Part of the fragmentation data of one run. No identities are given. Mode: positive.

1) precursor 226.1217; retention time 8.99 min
strong (>30%): 91.0538
medium (5-30%): 148.0750 181.1003 226.1217

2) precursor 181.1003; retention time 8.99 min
strong (>30%): 165.0691 166.0771 181.1003
medium (5-30%): 111.9680 116.9714 140.0674 141.0692 153.0691 179.0844
weak (<5%): 99.9561 103.0538 107.0849 115.0533 121.1003 135.0795 139.9879

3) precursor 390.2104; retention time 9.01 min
strong (>30%): 111.0436 187.0957 373.1846
medium (5-30%): 83.0489 101.0594 129.0540 169.0852 227.1271 245.1370 330.1695
weak (<5%): 85.0285 91.9125 95.0851 147.0642 169.2137 242.1521 288.1590 292.9202 313.1410 349.1754 355.1893

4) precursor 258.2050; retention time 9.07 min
strong (>30%): 226.1791
medium (5-30%): 81.0696 83.0852 95.0851 97.1007 107.0850 121.1005 163.1473 173.1316 180.1737 181.1577 208.1685
weak (<5%): 93.0694 97.0643 109.1006 111.0799 125.0954 131.0848 135.1161 191.1421 198.1842 258.2049

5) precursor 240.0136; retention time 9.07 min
strong (>30%): 179.9927 207.9875 240.0135
weak (<5%): 91.0538 136.0208 166.9849 198.0031

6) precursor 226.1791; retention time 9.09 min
strong (>30%): 91.0538 163.1475 180.1738 226.1792
medium (5-30%): 81.0697 83.0853 84.9594 93.0695 95.0851 97.0645 97.1008 107.0850 111.0799 121.1006 124.1115 138.1272 143.9962 162.0068 173.1317 181.1577 198.1842 208.1684

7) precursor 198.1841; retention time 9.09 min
strong (>30%): 91.0539 163.1477 198.1844
medium (5-30%): 81.0695 83.0852 95.0850 97.1008 100.0751 107.0852 181.1581
weak (<5%): 86.0597 97.0643 111.0796 114.0909 123.1166 137.1329

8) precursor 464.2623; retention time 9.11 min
strong (>30%): 341.2094 387.2148 411.2145 429.2253 447.2360
medium (5-30%): 135.0797 187.1105 193.0847 201.1263 213.1261 241.1214 243.1364 259.1321 261.1460 271.1688 295.1668 331.1880 355.1898 365.2090 369.2052 383.2202 401.2317

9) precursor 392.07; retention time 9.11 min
strong (>30%): 282.9949 286.9896 361.0267
medium (5-30%): 255.0004 301.0068 343.0164 360.2164
weak (<5%): 149.0224 149.0587 204.0773 222.9744 226.9694 238.9691 240.9851 254.9630 264.0976 297.0100 297.1817 315.0193 315.1558 325.0038 357.2063

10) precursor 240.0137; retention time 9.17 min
strong (>30%): 179.9928 207.9877 240.0136
medium (5-30%): 91.0536 136.0209
weak (<5%): 166.9848 198.0030

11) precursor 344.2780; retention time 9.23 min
strong (>30%): 210.1842 230.2106
medium (5-30%): 81.0698 85.0644 95.0852 97.1007 99.0801 109.1007 175.1476 177.1630 193.1583 195.1735 212.2000 213.1840 228.1946 344.2793
weak (<5%): 83.0853 97.0646 111.0798 121.1005 125.0954 327.2517

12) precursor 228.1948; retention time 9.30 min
strong (>30%): 81.0695 83.0851 95.0849 109.1005 175.1470
medium (5-30%): 93.0694 97.0642 97.1005 105.0692 107.0849 111.0797 119.0848 123.1160 133.1003 135.1159 137.0952 147.1159 149.1316 151.1472 193.1575 211.1681 228.1945

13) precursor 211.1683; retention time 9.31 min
strong (>30%): 81.0697 83.0853 95.0851 97.1008 109.1007 119.0850 133.1006 175.1474 193.1578
medium (5-30%): 79.0541 91.0538 93.0695 97.0644 105.0694 107.0851 111.0800 135.1161 137.0955 147.1161 149.1318 151.1475 211.1684

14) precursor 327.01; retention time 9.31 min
strong (>30%): 98.9838
medium (5-30%): 174.9915
weak (<5%): 119.0852 250.9987 267.1753 295.1711 309.1858

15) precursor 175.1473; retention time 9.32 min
strong (>30%): 133.1006 175.1474
medium (5-30%): 81.0697 91.0539 93.0695 95.0851 105.0695 107.0851 119.0850 147.1162
weak (<5%): 79.0541 88.0211 109.1006 117.0692 121.1006 130.0314 131.0849 173.1317

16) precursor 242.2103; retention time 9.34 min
strong (>30%): 242.2104
medium (5-30%): 81.0697 83.0853 93.0695 95.0851 109.1008 119.0849 133.1007 175.1474 210.1843 225.1841
weak (<5%): 79.0542 91.0538 97.0645 97.1008 105.0693 107.0850 111.0799 121.1008 147.1162 192.1740 193.1577

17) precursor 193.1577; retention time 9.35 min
strong (>30%): 133.1006 175.1475 193.1579
medium (5-30%): 79.0542 81.0696 91.0539 93.0695 95.0851 105.0695 107.0849 109.1007 119.0851 121.1006 135.1161 147.1161 149.1320
weak (<5%): 97.0647 109.0645 111.0800 123.0800 129.0198 137.0949

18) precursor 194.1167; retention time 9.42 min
strong (>30%): 135.0434 194.1167
medium (5-30%): 151.0621 166.0856 179.0933
weak (<5%): 107.0488 130.0165 134.0594

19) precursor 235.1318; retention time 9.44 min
strong (>30%): 179.0695 235.1319
medium (5-30%): 151.0748 161.0590 175.1110 189.1265 217.1217
weak (<5%): 93.0696 123.0438 147.0795 161.1319 162.0667 165.0902 170.9573 173.0955 175.0743 180.0777 193.0849 193.1213 194.1164 207.1376

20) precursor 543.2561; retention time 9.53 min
strong (>30%): 543.2498
medium (5-30%): 107.0851 119.0854 121.0650 133.1006 135.0794 145.1013 147.0797 147.1158 157.1003 161.0955 173.0956 175.1116 189.1275 195.1000 195.1163 205.1228 227.1057 231.1362 245.1163 247.0923 525.2438

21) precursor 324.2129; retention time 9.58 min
strong (>30%): 324.2127
medium (5-30%): 289.1800 307.1883
weak (<5%): 178.0759 201.1262 220.1400 238.9944 252.2029 306.1140

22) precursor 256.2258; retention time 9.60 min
strong (>30%): 81.0697 83.0853 95.0851 97.1008 109.1008 111.1164 121.1007 203.1787 221.1889 256.2255
medium (5-30%): 93.0696 107.0853 119.0851 123.1161 133.1005 135.1164 137.1319 139.1113 147.1159 151.1112 161.1320 239.1994

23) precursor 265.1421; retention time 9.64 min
strong (>30%): 149.0591 205.1214 233.1163
medium (5-30%): 121.0277
weak (<5%): 115.0748 143.0696 177.0897 265.1422

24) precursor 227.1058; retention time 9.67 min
strong (>30%): 227.1058
medium (5-30%): 90.9763 95.0851 109.1008 121.1006 123.1164 135.1161 149.1318 151.1475 166.0771 181.1003 191.1785 212.0823
weak (<5%): 81.0698 83.0852 85.0645 93.0695 107.0850 157.1005 171.1165 186.1845 199.1110

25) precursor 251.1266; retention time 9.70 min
strong (>30%): 81.0697 177.1267 195.0645 251.1267
medium (5-30%): 79.0540 93.0695 95.0851 97.0645 107.0852 109.1007 121.1006 123.1163 131.0852 133.1004 135.1164 149.0594 149.1316 159.1162 195.1007 205.1213 209.1158 219.1375

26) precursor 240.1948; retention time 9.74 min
strong (>30%): 81.0697 83.0853 95.0851 97.1008 109.1007 175.1474 193.1578 222.1845 240.1948
medium (5-30%): 93.0695 97.0644 107.0851 111.0800 119.0850 121.1007 133.1006 135.1162 147.1162 151.1475 180.1738 211.1684 226.1794

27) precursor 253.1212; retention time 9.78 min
strong (>30%): 175.0747 235.1109 253.1212
medium (5-30%): 207.0798
weak (<5%): 91.0539 105.0331 119.0853 178.0764 193.1005 211.1114 219.0802 220.0874

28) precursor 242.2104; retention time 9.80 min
strong (>30%): 81.0697 83.0854 95.0851 97.1009 109.1008 123.1163 133.1006 159.9687 189.1629 207.1735 242.2111
medium (5-30%): 93.0696 107.0850 111.1163 119.0850 121.1008 125.0956 131.9733 147.1162 149.9846 177.9792 225.1845

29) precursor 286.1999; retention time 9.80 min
strong (>30%): 195.1372 269.1735
medium (5-30%): 109.1008 135.0800 149.1321 151.1473 191.1423 193.1588 223.1688 237.1478 251.1988
weak (<5%): 107.0849 119.0851 137.0962 139.0752 153.0903 167.1064 167.1425 173.1324 175.1475 213.1130 251.1635

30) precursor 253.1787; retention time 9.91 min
strong (>30%): 141.0539 197.1163
medium (5-30%): 97.0280 123.0436 175.1474 179.1058 221.1526 253.1789
weak (<5%): 81.0333 81.0698 95.0488 112.9992 119.0849 133.1006 137.0950 151.1111 161.1322 193.1575 203.1424 217.1941 235.1096 235.1672

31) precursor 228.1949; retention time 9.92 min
strong (>30%): 81.0697 83.0853 95.0851 109.1007 175.1474 193.1579
medium (5-30%): 93.0695 97.0644 97.1008 105.0694 107.0851 111.0799 119.0850 123.1163 133.1006 135.1161 137.0955 147.1162 149.1320 151.1475 211.1684 228.1950

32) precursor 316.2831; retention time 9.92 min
strong (>30%): 88.0754 106.0858 255.2307 316.2827
weak (<5%): 85.1010 95.0853 267.1941

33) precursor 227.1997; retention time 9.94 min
strong (>30%): 95.0851 109.1007 227.1997
medium (5-30%): 81.0697 83.0853 93.0695 97.1008 107.0851 121.1006 135.1162 149.1319 191.1785
weak (<5%): 79.0540 85.0646 90.9763 91.0539 99.0799 111.1161 113.0955 123.1162 127.1111 151.1476

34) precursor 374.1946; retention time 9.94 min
strong (>30%): 254.1528 286.1788 374.1945
medium (5-30%): 226.1582 342.1699
weak (<5%): 81.0697 91.0539 95.0852 147.1155 160.0750 212.1425 297.1471 297.1861 314.1731

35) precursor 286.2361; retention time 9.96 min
strong (>30%): 254.2104
medium (5-30%): 81.0697 95.0851 109.1007 121.1007 135.1162 152.1427 191.1786 208.2052 209.1892 236.2000
weak (<5%): 83.0853 93.0695 97.1008 107.0851 123.1162 138.1271 149.1321 166.1585 201.1629 218.1897 226.2155

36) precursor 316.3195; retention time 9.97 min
strong (>30%): 316.3195
medium (5-30%): 88.0754 106.0858
weak (<5%): 85.1009 255.2306 298.3090

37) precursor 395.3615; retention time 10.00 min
strong (>30%): 197.2004 377.3513 395.3617
weak (<5%): 81.0697 83.0853 93.0695 95.0851 107.0851 121.1007 124.1117 163.1473 169.9886 180.1740 198.1844 378.1359

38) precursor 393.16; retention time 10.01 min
strong (>30%): 167.9930 376.1384 393.1650
medium (5-30%): 348.1438 375.1546
weak (<5%): 81.0696 93.0687 95.0851 107.0843 109.1005 121.0997 166.9843 208.1687 314.1550 330.1322

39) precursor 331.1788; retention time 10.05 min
strong (>30%): 91.0539
medium (5-30%): 106.0647 120.0803 181.1005 198.1269 215.0693 243.0641 331.1794
weak (<5%): 105.0332 299.1277

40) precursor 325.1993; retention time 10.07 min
strong (>30%): 209.1161 237.1108
medium (5-30%): 111.0434 153.0538 181.0485 191.1055 269.1366 293.1729
weak (<5%): 115.0383 125.0589 149.0953 163.0380 163.1108 177.0901 181.1212 219.1005 251.1261 325.1992

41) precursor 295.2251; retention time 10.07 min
strong (>30%): 81.0696 95.0851 295.2249
medium (5-30%): 79.0540 83.0852 91.0537 93.0695 95.0487 97.0644 97.1008 107.0850 109.1007 119.0850 121.1006 123.0434 133.1005 135.1161 147.1161 163.1474 217.1942 249.2200 277.2147

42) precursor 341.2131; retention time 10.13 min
strong (>30%): 309.1867 341.2129
medium (5-30%): 81.0696 93.0696 95.0852 105.0694 107.0851 109.1006 119.0850 121.1008 123.1162 133.1007 135.1160 145.0674 147.1161 149.1322 175.1472 231.2099 249.1654 281.1923 291.2309 323.2010

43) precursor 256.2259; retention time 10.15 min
strong (>30%): 81.0697 83.0854 95.0852 97.1008 109.1007 111.1164 121.1007 123.1164 203.1786 221.1893 256.2257
medium (5-30%): 107.0852 119.0851 125.0956 133.1005 137.1317 139.1112 147.1162 151.1111 161.1325 165.1268 239.1992

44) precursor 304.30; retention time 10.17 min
strong (>30%): 91.0538 304.2981
medium (5-30%): 92.0572 212.2363
weak (<5%): 80.0493 90.9764 93.0603 105.0330 106.0363 182.1033 183.1067

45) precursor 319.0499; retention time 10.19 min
strong (>30%): 319.0500
medium (5-30%): 287.1609
weak (<5%): 81.0697 117.9447 119.0847 159.9936 199.1098 243.1365 245.1518 259.1680 269.1517 312.1297

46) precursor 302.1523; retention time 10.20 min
strong (>30%): 91.0539 105.0331 302.1523
medium (5-30%): 134.0594 181.1004
weak (<5%): 81.0696 95.0851 113.0592 121.1006 131.0699 135.1165 166.0773 189.1619 249.1832

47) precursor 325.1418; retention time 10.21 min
strong (>30%): 167.0848 195.0795 223.0744 251.0690
medium (5-30%): 179.0847 233.0587 279.0999
weak (<5%): 105.0329 145.0278 153.0692 165.0690 177.0687 178.0766 181.0640 194.0713 205.0625

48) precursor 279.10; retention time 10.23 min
strong (>30%): 167.0848 195.0795 223.0745 251.0690
medium (5-30%): 178.0768 179.0847 233.0587
weak (<5%): 105.0330 145.0278 152.0612 153.0691 165.0690 177.0689 181.0640 194.0715 205.0621 279.0985

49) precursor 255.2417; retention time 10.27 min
strong (>30%): 130.1584 255.2418
medium (5-30%): 156.1377
weak (<5%): 83.0853 100.0752

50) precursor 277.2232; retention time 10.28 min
strong (>30%): 236.1719
medium (5-30%): 145.0645 203.1064 217.1582 235.1685 245.1531
weak (<5%): 77.1058 95.0855 105.0699 111.0274 133.1009 180.1100 213.0088 235.0382 235.1469

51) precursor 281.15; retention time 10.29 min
strong (>30%): 175.0746 263.1418 281.1522
medium (5-30%): 249.1840
weak (<5%): 81.0698 91.0539 119.0853 133.0641 192.0923 221.1317 221.1889 235.1108 248.1184 249.1482

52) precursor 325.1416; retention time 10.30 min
strong (>30%): 179.0848 207.1156 223.0744 233.0588 251.0697 251.1051 307.1325
medium (5-30%): 81.0697 121.1003 135.1162 167.0851 195.0800 205.0642 209.1166 237.1112 265.1207 265.1576 275.1989 279.1733 289.2143 293.1158 308.2927

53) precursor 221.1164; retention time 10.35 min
strong (>30%): 161.0955 165.0540 179.1060 221.1164
medium (5-30%): 137.0592 165.0905 175.1111 203.1061
weak (<5%): 102.9706 105.0697 105.9426 119.0857 133.1005 137.0956 147.0803 147.1154 151.0744 156.9694 193.1223

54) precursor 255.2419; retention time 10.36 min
strong (>30%): 130.1585 255.2419
medium (5-30%): 156.1377
weak (<5%): 83.0852 100.0753

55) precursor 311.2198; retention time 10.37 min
strong (>30%): 81.0697 83.0853 93.0695 95.0850 109.1007 113.0592 121.1008 135.1163 163.1478 181.1583 215.1787 251.2001 275.1995 293.2097
medium (5-30%): 107.0851 123.1164 131.0849 133.1008 145.1009 223.2048 233.1896 251.1417

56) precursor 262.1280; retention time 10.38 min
strong (>30%): 116.0523 172.1146
medium (5-30%): 262.1280

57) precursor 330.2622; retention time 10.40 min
strong (>30%): 85.0645 95.0851 113.0592 131.0698
medium (5-30%): 81.0698 83.0854 88.0753 95.0487 106.0858 109.1006 137.0962 159.1009 165.0901 217.1073 263.1996 281.2104 295.2263 300.1943 312.3250 313.2368
weak (<5%): 123.1163 183.1743

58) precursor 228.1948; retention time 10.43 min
strong (>30%): 81.0697 83.0853 95.0851 109.1007 175.1474 193.1577
medium (5-30%): 93.0695 97.0645 97.1008 105.0694 111.0800 116.9510 119.0850 133.1006 135.1161 137.0956 147.1161 149.1318 151.1475 163.9643 211.1684 228.1950

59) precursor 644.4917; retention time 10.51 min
strong (>30%): 89.0594 133.0854
medium (5-30%): 85.1009 87.0438 97.1007 111.1165 117.0906 177.1115 627.4665 644.4918
weak (<5%): 83.0854 99.1164 107.0699 131.0695 161.1168 175.0957 221.1378 257.2466 283.1742 301.2716 447.3466 459.2785

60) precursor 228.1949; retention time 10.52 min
strong (>30%): 81.0697 83.0853 95.0851 109.1007 175.1473 193.1578
medium (5-30%): 93.0695 97.0644 97.1008 105.0694 107.0850 111.0799 119.0850 123.1163 133.1006 135.1160 137.0955 147.1162 149.1320 151.1474 211.1684 228.1950

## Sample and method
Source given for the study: environmental samples
Instrument: Q Exactive
Preparation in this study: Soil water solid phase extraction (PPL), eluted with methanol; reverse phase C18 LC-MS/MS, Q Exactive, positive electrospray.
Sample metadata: material: soil dissolved organic matter; method: C18 reverse phase, positive mode, Q Exactive; extract: solid phase extraction (PPL), methanol; setting: Amazon rain-forest soil
Study: Soil DOM
Keywords: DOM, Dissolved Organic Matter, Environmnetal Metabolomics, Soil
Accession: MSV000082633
